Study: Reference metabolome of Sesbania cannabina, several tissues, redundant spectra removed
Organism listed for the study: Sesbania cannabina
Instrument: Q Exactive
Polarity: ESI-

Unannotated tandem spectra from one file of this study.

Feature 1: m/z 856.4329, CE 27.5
61.987 999
71.013 84
75.007 41
85.028 38
89.023 30
99.008 53
101.023 28
113.023 30
453.340 16
455.355 16
569.385 21
613.372 16
793.438 546
794.442 128

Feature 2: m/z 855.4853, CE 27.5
70.029 86
71.024 29
72.008 35
95.024 86
111.019 28
113.035 356
114.019 286
116.927 30
131.045 999
132.049 12
277.218 18
327.218 11

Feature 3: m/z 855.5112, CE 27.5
71.012 94
96.959 216
101.023 64
111.081 62
171.102 198
197.118 324
211.134 259
229.144 175
253.093 353
291.197 216
309.207 802
310.211 92
327.218 999
328.221 85

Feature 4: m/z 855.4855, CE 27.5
70.029 78
71.024 29
72.008 31
95.024 86
111.019 27
113.035 371
114.019 267
131.045 999
132.049 15
209.117 11
277.217 10

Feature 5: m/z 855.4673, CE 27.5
78.958 234
96.959 744
98.954 431
154.974 273
197.117 258
226.204 245
253.094 280
277.216 999
278.220 300
293.215 533
325.388 239
620.110 258
855.462 498

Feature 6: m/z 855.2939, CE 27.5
71.013 595
75.007 355
85.028 607
87.007 196
99.008 258
113.023 624
181.050 204
227.035 300
249.061 559
255.030 469
267.072 999
284.033 530
309.083 422
855.291 816

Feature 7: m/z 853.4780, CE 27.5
71.012 94
78.985 64
79.956 312
80.964 867
85.028 45
94.980 201
106.980 41
122.975 35
134.975 42
148.991 64
152.985 69
164.985 107
225.007 159
853.478 999

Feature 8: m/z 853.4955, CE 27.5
71.013 143
85.028 127
171.102 324
197.118 219
209.118 224
211.133 298
235.082 158
253.093 462
289.181 607
291.197 205
307.191 609
309.207 403
325.202 331
327.218 999

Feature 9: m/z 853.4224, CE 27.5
60.992 183
88.987 999
96.959 34
763.427 61

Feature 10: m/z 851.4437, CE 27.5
59.013 80
71.013 141
72.992 45
75.007 370
85.028 371
87.008 58
95.013 36
99.008 55
113.023 208
471.349 106
647.380 248
648.386 34
689.395 32
851.444 999

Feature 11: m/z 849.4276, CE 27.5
59.013 520
71.013 117
75.007 104
85.028 185
87.007 55
95.013 66
99.008 64
111.008 146
113.023 136
469.334 115
583.364 444
584.370 58
627.352 62
849.428 999

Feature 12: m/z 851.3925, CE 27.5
59.013 545
71.013 359
85.028 182
89.023 101
99.008 232
101.023 149
113.023 141
181.123 98
183.139 377
207.102 210
225.113 281
243.124 100
629.369 124
851.394 999
